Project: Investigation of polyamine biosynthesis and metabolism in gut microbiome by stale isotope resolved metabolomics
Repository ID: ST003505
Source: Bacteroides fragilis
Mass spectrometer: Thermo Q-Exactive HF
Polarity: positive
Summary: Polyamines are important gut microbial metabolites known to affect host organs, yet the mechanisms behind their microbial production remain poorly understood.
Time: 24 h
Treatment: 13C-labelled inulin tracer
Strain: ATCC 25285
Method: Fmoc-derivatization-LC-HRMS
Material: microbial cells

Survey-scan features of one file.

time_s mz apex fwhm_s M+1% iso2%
1005 100.0303 1.4e6 13 - -
1005 120.0447 1.2e6 9 - -
1005 574.3290 1.1e6 11 - -
1005 186.9810 9.4e5 15 - -
1005 271.9164 9.2e5 11 - -
1005 362.8860 8.4e5 9 - -
1005 341.3164 8.1e5 5 - -
1005 102.9708 7.9e5 14 - -
1005 79.0185 6.0e6 19 - -
1005 82.0144 5.0e6 13 - -
1005 141.0509 2.1e6 17 18 -
1005 156.9908 8.9e5 15 - -
1005 238.9432 7.8e5 9 - -
1006 83.0383 3.6e6 8 - -
1006 126.9898 3.3e6 13 - -
1006 141.9834 2.2e6 24 - -
1006 112.9788 1.4e6 10 - -
1006 240.1614 1.1e6 9 - -
1006 364.7386 1.1e6 9 - -
1006 344.8755 9.8e5 8 - -
1006 209.1614 9.3e5 7 - -
1006 116.0021 7.8e5 10 - -
1006 232.9283 5.5e6 10 - -
1006 162.0074 4.1e6 11 - -
1006 83.0610 2.1e6 2 - -
1006 91.0249 1.9e6 9 - -
1006 395.2926 1.0e6 12 - -
1007 132.9029 1.4e6 12 - -
1007 172.0282 1.3e6 15 - -
1007 184.0282 1.2e6 13 - -
1007 250.9388 1.0e6 7 - -
1007 98.0140 8.1e5 20 - -
1007 83.0392 1.7e6 6 - -
1007 128.5522 9.0e5 17 - -
1007 83.5176 7.8e5 12 - -
1008 114.4977 5.4e6 9 - -
1008 104.5074 4.1e6 4 - -
1008 293.1067 1.5e6 10 - -
1008 111.5379 1.0e6 7 - -
1008 217.0754 9.5e5 4 - -
1008 167.4882 8.1e5 3 - -
1008 229.6746 8.0e5 9 - -
1009 108.5368 4.3e6 17 - -
1009 93.9846 1.8e6 15 - -
1009 238.8842 1.4e6 8 - -
1009 203.0340 1.4e6 11 - -
1009 256.8947 1.2e6 8 - -
1009 297.9213 1.1e6 10 - -
1010 88.0237 3.2e6 11 - -
1010 102.9898 2.7e6 16 - -
1010 102.0393 1.2e6 2 - -
1010 111.9950 9.2e5 8 - -
1010 104.0084 8.4e5 4 - -
1010 279.9107 4.1e6 10 - -
1010 139.9880 4.0e6 6 - -
1010 112.0183 2.8e6 10 - -
1010 93.5044 1.6e6 11 - -
1010 105.4924 1.6e6 9 - -
1011 192.9765 3.6e6 16 15 72
1011 111.5411 3.5e6 2 - -
1011 281.9076 2.8e6 10 17 65
1011 123.5029 2.4e6 13 - -
1011 115.9644 1.0e6 24 - -
1011 320.9373 9.4e5 6 - -
1011 113.4995 8.3e5 10 - -
1011 272.9975 8.0e5 10 - -
1011 146.9804 7.6e6 28 5 -
1011 190.9794 7.2e6 16 - -
1011 130.4920 5.6e6 16 - -
1011 171.9848 5.6e6 14 6 58
1011 115.0159 2.7e6 17 - -
1011 151.0052 2.3e6 13 - -
1011 223.9290 1.9e6 20 - -
1011 173.9294 1.8e6 12 - -
1011 90.5298 1.2e6 4 - -
1011 156.0422 1.1e6 10 - -
1012 114.0174 4.7e6 13 - -
1012 175.9806 2.0e6 12 - -
1012 153.9486 1.9e6 22 - -
1012 309.9483 1.1e6 5 - -
1012 94.5028 9.0e5 10 - -
1012 103.5080 7.1e6 17 - -
1012 89.4659 3.2e6 5 - -
1012 130.9584 2.1e6 16 - -
1012 203.9761 2.0e6 14 - -
1012 103.0112 1.1e6 8 - -
1012 104.0087 8.6e5 4 - -
1013 149.9529 4.2e6 25 - -
1013 190.9444 2.8e6 16 - -
1013 151.9498 2.6e6 21 - -
1013 249.9815 1.9e6 13 - -
1013 125.9538 9.5e5 20 - -
1013 134.9541 9.1e5 17 - -
1013 113.9640 4.9e6 5 - -
1013 132.9553 1.4e6 14 - -
1014 104.5074 4.9e6 12 - -
1014 162.9845 1.3e6 10 - -
1014 163.0458 1.1e6 20 - -
1014 137.9975 1.0e6 14 - -
1014 99.0142 8.8e5 8 - -
